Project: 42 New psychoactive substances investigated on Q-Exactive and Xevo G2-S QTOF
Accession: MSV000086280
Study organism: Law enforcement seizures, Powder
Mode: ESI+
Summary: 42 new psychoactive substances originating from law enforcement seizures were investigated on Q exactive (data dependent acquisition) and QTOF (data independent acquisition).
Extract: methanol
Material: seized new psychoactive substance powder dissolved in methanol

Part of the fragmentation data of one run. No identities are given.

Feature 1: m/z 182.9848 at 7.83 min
mz <- c(72.939, 84.960, 90.949, 98.985, 102.971, 113.109, 113.964, 125.988, 127.017, 131.974, 139.125, 141.960, 143.997, 159.969)
intensity <- c(10, 100, 4, 26, 23, 4, 56, 10, 8, 18, 4, 9, 32, 23)

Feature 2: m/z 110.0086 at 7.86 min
mz <- c(67.056, 69.046, 70.067, 108.081)
intensity <- c(17, 38, 70, 100)

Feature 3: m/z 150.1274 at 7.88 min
mz <- c(68.984, 82.015, 86.994, 89.060, 100.025, 105.004, 110.009, 118.035, 123.016, 128.019, 129.022, 134.062, 146.030, 150.128)
intensity <- c(5, 8, 11, 32, 28, 24, 8, 12, 5, 87, 8, 8, 20, 100)

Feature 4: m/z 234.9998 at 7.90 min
mz <- c(71.088, 101.061, 152.947, 170.958, 188.970, 192.084, 193.976, 194.097, 205.143, 217.108)
intensity <- c(2, 3, 24, 40, 3, 14, 3, 100, 3, 3)

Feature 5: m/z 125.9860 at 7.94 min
mz <- c(50.976, 58.066, 83.062, 84.961, 124.041, 124.078, 124.087)
intensity <- c(2, 3, 4, 17, 4, 14, 100)

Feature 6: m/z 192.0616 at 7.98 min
mz <- c(59.050, 68.984, 82.014, 86.994, 100.025, 105.004, 110.010, 118.035, 128.019, 129.022, 130.017, 146.030, 147.033, 151.035)
intensity <- c(3, 2, 5, 8, 17, 8, 11, 5, 100, 15, 13, 23, 4, 10)

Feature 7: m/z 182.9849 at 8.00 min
mz <- c(56.966, 72.082, 72.938, 84.960, 98.985, 102.971, 113.964, 120.982, 125.988, 127.017, 131.974, 141.960, 143.997, 159.971)
intensity <- c(4, 4, 4, 100, 22, 17, 58, 4, 13, 14, 27, 13, 25, 14)

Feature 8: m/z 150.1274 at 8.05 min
mz <- c(68.984, 82.015, 86.994, 89.060, 100.025, 105.004, 110.010, 118.037, 128.019, 129.022, 134.062, 146.030, 148.113, 150.128)
intensity <- c(5, 11, 13, 31, 32, 17, 7, 14, 81, 7, 9, 20, 4, 100)

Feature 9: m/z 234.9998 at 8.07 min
mz <- c(62.943, 66.971, 92.118, 101.061, 102.108, 124.108, 152.949, 170.958, 192.083, 194.097, 217.109)
intensity <- c(3, 2, 5, 4, 3, 3, 17, 36, 19, 100, 4)

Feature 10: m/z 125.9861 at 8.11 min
mz <- c(58.066, 83.062, 84.961, 93.973, 109.066, 124.087)
intensity <- c(3, 4, 13, 3, 3, 100)

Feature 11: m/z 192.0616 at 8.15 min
mz <- c(59.050, 68.984, 82.014, 86.994, 100.025, 105.004, 110.010, 118.037, 128.019, 129.022, 130.018, 146.030, 147.033, 151.035)
intensity <- c(4, 3, 6, 8, 16, 7, 12, 5, 100, 16, 12, 23, 4, 9)

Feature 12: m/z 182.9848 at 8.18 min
mz <- c(56.943, 72.938, 84.960, 98.985, 102.971, 113.965, 123.082, 125.988, 127.017, 131.976, 141.961, 143.997, 155.048, 159.971)
intensity <- c(4, 3, 100, 22, 18, 49, 5, 17, 12, 19, 10, 20, 3, 12)

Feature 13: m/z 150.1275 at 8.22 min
mz <- c(68.984, 82.014, 86.993, 89.060, 100.025, 105.004, 110.010, 118.035, 123.016, 128.019, 129.022, 134.060, 146.030, 150.128)
intensity <- c(6, 10, 14, 29, 39, 22, 7, 12, 5, 90, 9, 9, 21, 100)

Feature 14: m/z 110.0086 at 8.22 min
mz <- c(69.046, 70.066, 108.082)
intensity <- c(29, 91, 100)

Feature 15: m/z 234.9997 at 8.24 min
mz <- c(101.061, 152.949, 170.958, 192.083, 194.096, 217.111)
intensity <- c(6, 28, 32, 19, 100, 4)

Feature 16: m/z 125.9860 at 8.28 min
mz <- c(55.017, 81.071, 83.062, 84.961, 94.125, 124.078, 124.087)
intensity <- c(2, 3, 3, 11, 2, 13, 100)

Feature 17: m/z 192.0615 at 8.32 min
mz <- c(59.050, 68.984, 82.014, 86.994, 100.025, 105.004, 110.010, 118.035, 128.019, 129.022, 130.018, 146.030, 147.033, 151.035)
intensity <- c(4, 3, 6, 7, 15, 8, 13, 5, 100, 15, 10, 23, 4, 10)

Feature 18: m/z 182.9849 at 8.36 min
mz <- c(56.943, 56.966, 84.960, 98.985, 102.971, 113.109, 113.964, 123.082, 125.988, 127.017, 131.974, 141.960, 143.997, 159.971)
intensity <- c(3, 4, 100, 24, 20, 4, 41, 3, 12, 10, 21, 4, 21, 12)

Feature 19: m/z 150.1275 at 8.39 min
mz <- c(82.014, 86.993, 89.060, 100.026, 105.004, 110.010, 118.035, 123.016, 128.019, 129.022, 134.062, 146.030, 148.114, 150.128)
intensity <- c(10, 13, 33, 41, 19, 10, 11, 5, 82, 8, 10, 21, 7, 100)

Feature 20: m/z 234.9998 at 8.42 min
mz <- c(101.061, 112.093, 152.949, 170.958, 172.980, 173.084, 192.068, 192.084, 194.097, 199.811, 217.108)
intensity <- c(8, 4, 24, 44, 6, 6, 4, 18, 100, 4, 6)

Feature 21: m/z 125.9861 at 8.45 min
mz <- c(58.066, 81.071, 83.062, 84.961, 124.087)
intensity <- c(3, 4, 4, 14, 100)

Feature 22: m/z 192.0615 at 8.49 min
mz <- c(59.050, 82.015, 86.994, 100.025, 105.004, 110.009, 118.035, 128.019, 129.020, 130.018, 146.030, 147.031, 148.027, 151.035)
intensity <- c(4, 5, 8, 17, 8, 14, 5, 100, 16, 12, 22, 3, 3, 9)

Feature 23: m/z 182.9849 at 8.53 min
mz <- c(72.082, 84.960, 98.986, 102.972, 113.109, 113.965, 120.982, 125.988, 127.017, 131.976, 139.125, 141.959, 143.997, 159.971)
intensity <- c(3, 100, 23, 18, 5, 42, 3, 14, 11, 15, 3, 5, 23, 10)

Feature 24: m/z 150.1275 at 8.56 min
mz <- c(68.984, 82.015, 86.993, 89.060, 100.025, 105.004, 110.009, 118.035, 128.019, 129.022, 134.060, 146.030, 148.114, 150.128)
intensity <- c(4, 7, 13, 27, 28, 17, 9, 13, 74, 6, 7, 21, 4, 100)

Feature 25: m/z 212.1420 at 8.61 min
mz <- c(84.960, 86.957, 86.965, 87.957, 88.077, 88.953, 102.971, 106.964, 124.975, 125.988, 129.981, 143.997, 147.990, 212.144)
intensity <- c(61, 5, 5, 5, 15, 100, 5, 18, 4, 4, 13, 19, 19, 68)

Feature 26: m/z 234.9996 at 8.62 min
mz <- c(72.924, 101.061, 118.106, 142.076, 152.947, 170.958, 172.980, 192.067, 192.084, 194.097, 217.109)
intensity <- c(5, 11, 5, 6, 41, 92, 8, 7, 27, 100, 8)

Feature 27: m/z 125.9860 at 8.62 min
mz <- c(58.066, 81.071, 83.062, 84.961, 106.067, 124.087)
intensity <- c(4, 4, 5, 12, 3, 100)

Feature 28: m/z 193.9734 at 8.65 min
mz <- c(82.015, 86.993, 89.060, 100.025, 102.022, 105.004, 110.009, 118.035, 128.019, 129.022, 130.018, 146.030, 148.029, 151.035)
intensity <- c(8, 12, 10, 26, 10, 14, 13, 7, 100, 28, 35, 24, 9, 9)

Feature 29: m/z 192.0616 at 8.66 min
mz <- c(68.983, 82.014, 86.994, 100.025, 105.004, 110.010, 118.035, 128.019, 129.022, 130.018, 146.030, 147.031, 148.029, 151.035)
intensity <- c(3, 5, 7, 17, 7, 13, 5, 100, 16, 11, 22, 5, 3, 10)

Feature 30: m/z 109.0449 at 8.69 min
mz <- c(69.046, 92.118, 109.045)
intensity <- c(10, 5, 100)

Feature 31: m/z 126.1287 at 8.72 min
mz <- c(55.078, 56.973, 81.071, 83.030, 84.961, 92.117, 124.087)
intensity <- c(3, 4, 6, 6, 24, 5, 100)

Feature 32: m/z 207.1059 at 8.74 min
mz <- c(84.960, 102.971, 120.981, 125.986, 143.997, 162.007, 167.013)
intensity <- c(100, 17, 5, 17, 30, 4, 3)

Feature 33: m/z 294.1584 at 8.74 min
mz <- c(70.066, 72.082, 84.082, 109.045, 110.048, 123.024, 125.040, 137.040, 168.177, 169.180, 221.137, 292.161, 292.177, 292.207)
intensity <- c(9, 4, 3, 63, 7, 12, 7, 5, 18, 6, 4, 4, 5, 100)

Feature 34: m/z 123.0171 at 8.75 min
mz <- c(50.992, 79.019, 79.068, 88.024)
intensity <- c(21, 38, 18, 100)

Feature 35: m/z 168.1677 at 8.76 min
mz <- c(84.960, 102.971, 125.988, 128.021, 143.998)
intensity <- c(100, 12, 5, 5, 3)

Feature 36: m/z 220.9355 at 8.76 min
mz <- c(61.041, 84.961, 87.045, 90.973, 90.978, 109.039, 109.047, 117.868, 137.041)
intensity <- c(4, 11, 100, 5, 32, 5, 31, 5, 6)

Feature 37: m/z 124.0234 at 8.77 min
mz <- c(79.019, 84.961, 88.024, 98.086, 122.097)
intensity <- c(18, 4, 16, 5, 100)

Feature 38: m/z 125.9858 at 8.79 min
mz <- c(56.958, 79.917, 84.961, 109.077, 124.087)
intensity <- c(2, 2, 12, 2, 100)

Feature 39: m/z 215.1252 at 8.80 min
mz <- c(58.928, 70.913, 79.921, 84.960, 88.077, 92.951, 97.098, 101.066, 125.989, 143.998, 155.072, 163.212, 173.082, 215.125)
intensity <- c(4, 4, 5, 35, 6, 10, 4, 4, 5, 6, 10, 5, 10, 100)

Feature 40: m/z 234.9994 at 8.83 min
mz <- c(81.011, 101.061, 152.947, 167.082, 170.958, 172.980, 191.793, 192.083, 194.097, 217.108)
intensity <- c(5, 14, 64, 5, 97, 6, 5, 5, 100, 6)

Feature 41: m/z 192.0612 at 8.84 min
mz <- c(59.050, 82.015, 86.994, 100.025, 105.004, 110.010, 118.035, 128.019, 129.022, 130.019, 146.030, 147.033, 148.029, 151.035)
intensity <- c(4, 6, 7, 16, 6, 13, 5, 100, 15, 11, 20, 3, 3, 9)

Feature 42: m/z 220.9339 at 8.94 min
mz <- c(69.965, 84.961, 87.045, 90.977, 92.119, 111.970, 142.961, 158.014, 163.883)
intensity <- c(6, 12, 100, 52, 6, 6, 6, 7, 6)

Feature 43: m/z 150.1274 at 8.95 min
mz <- c(68.984, 82.014, 86.994, 89.060, 100.025, 105.004, 110.010, 118.035, 128.019, 129.022, 134.060, 146.030, 148.114, 150.128)
intensity <- c(4, 9, 12, 23, 32, 16, 9, 11, 73, 8, 8, 17, 6, 100)

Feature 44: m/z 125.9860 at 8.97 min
mz <- c(72.937, 81.071, 83.062, 84.961, 124.087)
intensity <- c(2, 3, 3, 10, 100)

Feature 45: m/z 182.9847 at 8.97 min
mz <- c(72.082, 84.960, 98.985, 102.972, 113.108, 113.964, 120.982, 125.987, 127.017, 131.976, 139.124, 141.960, 143.997, 159.971)
intensity <- c(5, 100, 21, 18, 4, 32, 4, 10, 5, 13, 4, 4, 22, 15)

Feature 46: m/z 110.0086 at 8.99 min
mz <- c(59.932, 69.046, 70.066, 108.081)
intensity <- c(11, 27, 98, 100)

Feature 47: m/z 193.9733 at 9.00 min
mz <- c(82.015, 86.994, 89.060, 100.025, 102.022, 105.005, 110.009, 118.035, 128.019, 129.022, 130.018, 146.030, 148.029, 151.035)
intensity <- c(8, 13, 10, 24, 10, 14, 14, 7, 100, 27, 34, 20, 9, 9)

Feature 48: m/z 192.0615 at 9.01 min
mz <- c(59.050, 82.014, 86.994, 100.025, 105.004, 110.009, 118.035, 128.019, 129.022, 130.018, 146.030, 147.033, 148.029, 151.035)
intensity <- c(4, 5, 7, 17, 9, 11, 4, 100, 15, 12, 24, 4, 3, 10)

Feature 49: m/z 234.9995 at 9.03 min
mz <- c(52.960, 101.061, 152.948, 170.958, 188.970, 192.083, 194.096, 198.794, 217.109)
intensity <- c(4, 9, 58, 100, 8, 12, 89, 6, 8)

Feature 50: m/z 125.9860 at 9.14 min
mz <- c(81.071, 83.062, 84.961, 124.087)
intensity <- c(2, 3, 7, 100)

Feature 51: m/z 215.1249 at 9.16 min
mz <- c(84.961, 88.077, 88.954, 92.950, 125.163, 213.082, 213.150, 215.125)
intensity <- c(33, 13, 7, 18, 5, 6, 10, 100)

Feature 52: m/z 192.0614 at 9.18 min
mz <- c(59.050, 68.984, 82.015, 86.994, 100.025, 105.005, 110.009, 118.035, 128.019, 129.022, 130.018, 146.030, 147.033, 151.035)
intensity <- c(2, 3, 6, 7, 15, 7, 12, 5, 100, 17, 11, 23, 3, 9)

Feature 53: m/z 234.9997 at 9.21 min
mz <- c(101.061, 152.947, 170.960, 172.981, 191.025, 192.082, 194.097)
intensity <- c(13, 62, 86, 8, 6, 6, 100)

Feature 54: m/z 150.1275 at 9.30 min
mz <- c(68.983, 82.015, 86.993, 89.060, 100.025, 105.004, 110.009, 118.036, 128.019, 129.022, 134.062, 146.032, 148.114, 150.128)
intensity <- c(2, 6, 10, 22, 26, 15, 7, 9, 64, 5, 6, 16, 4, 100)

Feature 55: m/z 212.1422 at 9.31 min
mz <- c(84.960, 86.957, 86.965, 87.957, 88.077, 88.953, 102.971, 106.964, 124.975, 125.988, 129.981, 143.997, 147.990, 212.143)
intensity <- c(60, 6, 3, 3, 15, 100, 8, 17, 3, 10, 12, 20, 22, 74)

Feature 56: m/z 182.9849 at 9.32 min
mz <- c(56.966, 72.082, 84.960, 98.985, 102.972, 113.109, 113.964, 125.979, 125.988, 127.017, 131.975, 139.124, 141.960, 143.997)
intensity <- c(4, 4, 100, 23, 17, 4, 33, 4, 15, 5, 11, 4, 4, 22)

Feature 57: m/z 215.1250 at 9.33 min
mz <- c(58.940, 84.961, 88.077, 92.951, 194.134, 215.125)
intensity <- c(6, 48, 19, 34, 7, 100)

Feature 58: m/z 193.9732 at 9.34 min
mz <- c(82.015, 86.994, 89.060, 100.025, 102.022, 105.005, 110.010, 118.037, 128.019, 129.022, 130.019, 146.030, 147.033, 151.035)
intensity <- c(8, 13, 9, 26, 10, 13, 14, 7, 100, 29, 35, 20, 7, 8)

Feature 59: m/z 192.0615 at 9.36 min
mz <- c(59.050, 68.984, 82.015, 86.994, 100.025, 105.004, 110.009, 118.035, 128.019, 129.022, 130.017, 146.030, 147.033, 151.035)
intensity <- c(3, 3, 6, 8, 16, 8, 13, 5, 100, 14, 12, 19, 4, 9)

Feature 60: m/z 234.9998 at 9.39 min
mz <- c(69.904, 87.045, 152.947, 160.900, 170.958, 173.084, 192.082, 194.096)
intensity <- c(6, 6, 55, 7, 76, 9, 19, 100)

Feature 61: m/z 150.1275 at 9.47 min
mz <- c(68.983, 82.015, 86.994, 89.060, 100.025, 105.004, 110.010, 118.037, 128.019, 129.021, 134.060, 146.030, 148.114, 150.128)
intensity <- c(4, 9, 12, 20, 37, 16, 7, 14, 72, 7, 8, 15, 5, 100)

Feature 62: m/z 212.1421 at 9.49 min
mz <- c(84.960, 86.957, 86.965, 88.076, 88.953, 102.972, 106.965, 124.975, 125.987, 129.980, 143.999, 147.990, 196.923, 212.143)
intensity <- c(60, 10, 3, 17, 100, 13, 15, 5, 9, 9, 11, 22, 3, 72)

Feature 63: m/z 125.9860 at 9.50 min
mz <- c(81.015, 83.062, 84.961, 124.087)
intensity <- c(2, 3, 11, 100)

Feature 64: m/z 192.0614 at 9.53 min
mz <- c(59.050, 82.014, 86.994, 100.025, 105.004, 110.009, 118.035, 128.019, 129.020, 130.017, 146.030, 147.031, 148.029, 151.035)
intensity <- c(3, 5, 7, 15, 8, 13, 5, 100, 16, 11, 20, 3, 3, 10)

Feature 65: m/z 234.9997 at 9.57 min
mz <- c(152.949, 170.958, 188.970, 192.084, 193.976, 194.096)
intensity <- c(28, 81, 7, 31, 9, 100)

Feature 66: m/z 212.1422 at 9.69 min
mz <- c(84.960, 86.957, 88.077, 88.953, 93.071, 102.972, 106.964, 120.982, 124.975, 125.988, 129.981, 143.999, 147.990, 212.143)
intensity <- c(63, 5, 11, 100, 3, 11, 23, 3, 3, 9, 12, 11, 19, 73)

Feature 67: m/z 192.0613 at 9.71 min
mz <- c(59.050, 82.014, 86.993, 100.025, 105.004, 110.009, 118.035, 128.019, 129.022, 130.017, 146.030, 147.031, 148.029, 151.035)
intensity <- c(3, 6, 8, 15, 8, 12, 5, 100, 16, 13, 21, 3, 3, 10)

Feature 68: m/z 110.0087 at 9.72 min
mz <- c(69.046, 70.066, 108.081)
intensity <- c(33, 100, 80)

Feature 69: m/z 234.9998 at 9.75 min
mz <- c(101.061, 152.949, 170.958, 188.970, 192.083, 194.097)
intensity <- c(10, 52, 100, 10, 15, 87)

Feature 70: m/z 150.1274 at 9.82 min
mz <- c(68.983, 82.015, 86.993, 89.060, 100.025, 105.004, 110.010, 118.035, 128.019, 129.022, 134.060, 146.030, 148.114, 150.128)
intensity <- c(5, 5, 11, 23, 23, 15, 8, 8, 59, 7, 8, 15, 5, 100)

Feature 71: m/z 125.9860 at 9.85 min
mz <- c(76.007, 81.071, 83.062, 84.961, 92.117, 124.087)
intensity <- c(2, 3, 4, 11, 3, 100)

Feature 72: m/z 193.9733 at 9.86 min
mz <- c(82.015, 86.993, 89.060, 100.025, 102.022, 105.004, 110.009, 128.019, 129.020, 130.017, 146.030, 147.031, 148.027, 151.035)
intensity <- c(8, 15, 10, 26, 8, 15, 10, 100, 28, 37, 21, 8, 9, 11)

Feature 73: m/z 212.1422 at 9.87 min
mz <- c(84.960, 86.957, 86.965, 88.077, 88.953, 102.972, 106.965, 120.982, 124.975, 125.988, 129.981, 143.999, 147.992, 212.143)
intensity <- c(47, 9, 3, 11, 100, 4, 14, 3, 3, 3, 11, 10, 16, 65)

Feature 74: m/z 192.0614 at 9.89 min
mz <- c(68.984, 82.014, 86.994, 100.025, 101.027, 105.004, 110.010, 118.035, 128.019, 129.022, 130.018, 146.030, 147.031, 151.035)
intensity <- c(3, 6, 9, 15, 2, 7, 13, 5, 100, 16, 11, 21, 3, 11)

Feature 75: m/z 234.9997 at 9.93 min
mz <- c(101.061, 152.947, 170.958, 192.082, 194.096, 217.109)
intensity <- c(14, 61, 88, 9, 100, 9)

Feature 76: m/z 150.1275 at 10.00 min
mz <- c(82.015, 86.994, 89.060, 100.025, 105.005, 110.010, 118.035, 123.041, 128.019, 129.022, 134.060, 146.030, 148.114, 150.128)
intensity <- c(8, 12, 19, 26, 15, 7, 12, 3, 61, 5, 7, 17, 4, 100)

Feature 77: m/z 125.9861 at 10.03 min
mz <- c(61.019, 67.974, 81.071, 83.061, 84.961, 124.087)
intensity <- c(2, 2, 3, 4, 10, 100)

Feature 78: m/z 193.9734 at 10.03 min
mz <- c(82.014, 86.993, 89.060, 100.025, 102.022, 105.004, 110.009, 118.036, 128.019, 129.020, 130.017, 146.030, 148.029, 151.035)
intensity <- c(9, 13, 10, 26, 8, 15, 12, 8, 100, 30, 41, 22, 9, 11)

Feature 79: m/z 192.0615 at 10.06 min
mz <- c(68.984, 82.014, 86.994, 100.025, 105.004, 110.010, 118.035, 128.019, 129.022, 130.019, 146.030, 147.031, 148.027, 151.035)
intensity <- c(3, 5, 7, 15, 8, 12, 5, 100, 15, 12, 23, 4, 3, 10)

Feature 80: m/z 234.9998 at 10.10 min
mz <- c(90.001, 101.062, 152.947, 170.958, 192.084, 194.097, 217.109)
intensity <- c(5, 7, 53, 82, 13, 100, 7)

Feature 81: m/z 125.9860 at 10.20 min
mz <- c(81.016, 83.062, 84.961, 109.077, 124.041, 124.087)
intensity <- c(2, 4, 5, 2, 3, 100)

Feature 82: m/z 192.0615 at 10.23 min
mz <- c(59.050, 68.984, 82.014, 86.994, 100.026, 105.004, 110.010, 118.035, 128.019, 129.022, 130.018, 146.030, 147.033, 151.035)
intensity <- c(3, 3, 5, 8, 18, 8, 13, 5, 100, 15, 12, 23, 4, 11)

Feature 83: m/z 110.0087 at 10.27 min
mz <- c(69.046, 70.067, 108.081)
intensity <- c(18, 100, 84)

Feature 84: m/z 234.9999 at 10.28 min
mz <- c(67.000, 101.061, 152.949, 170.958, 172.980, 192.082, 194.097, 233.206)
intensity <- c(7, 13, 43, 92, 9, 12, 100, 7)

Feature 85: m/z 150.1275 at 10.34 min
mz <- c(68.983, 82.015, 86.993, 89.060, 100.025, 105.005, 110.010, 118.035, 123.015, 128.019, 129.022, 134.060, 146.030, 150.128)
intensity <- c(5, 6, 7, 20, 24, 13, 6, 9, 2, 60, 7, 6, 15, 100)

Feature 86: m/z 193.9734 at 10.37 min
mz <- c(82.015, 86.994, 89.060, 100.025, 101.027, 102.022, 105.004, 110.010, 118.035, 128.019, 129.022, 130.019, 146.030, 151.037)
intensity <- c(8, 13, 9, 24, 6, 9, 14, 13, 8, 100, 29, 36, 21, 9)

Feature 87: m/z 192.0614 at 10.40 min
mz <- c(68.984, 82.015, 86.994, 100.025, 105.004, 110.010, 118.035, 128.019, 129.022, 130.017, 146.030, 147.031, 148.027, 151.035)
intensity <- c(3, 5, 7, 18, 8, 11, 5, 100, 15, 11, 22, 4, 3, 10)

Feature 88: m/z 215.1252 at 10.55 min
mz <- c(84.961, 88.077, 88.954, 92.119, 92.951, 110.963, 112.118, 181.124, 213.149, 215.125)
intensity <- c(32, 9, 7, 6, 38, 5, 6, 10, 10, 100)

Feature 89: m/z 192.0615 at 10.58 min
mz <- c(59.050, 68.983, 82.014, 86.994, 100.025, 105.004, 110.010, 118.035, 128.019, 129.022, 130.018, 146.030, 147.033, 151.035)
intensity <- c(3, 3, 6, 8, 16, 8, 12, 6, 100, 16, 10, 25, 4, 11)

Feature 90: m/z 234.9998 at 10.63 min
mz <- c(101.061, 152.947, 155.968, 170.958, 188.970, 193.977, 194.097)
intensity <- c(12, 45, 7, 100, 10, 8, 78)

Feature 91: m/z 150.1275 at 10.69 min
mz <- c(68.984, 82.014, 86.994, 89.060, 100.026, 105.005, 110.009, 118.035, 128.019, 129.022, 134.061, 146.030, 148.114, 150.128)
intensity <- c(4, 8, 9, 15, 26, 12, 6, 11, 53, 5, 6, 15, 3, 100)
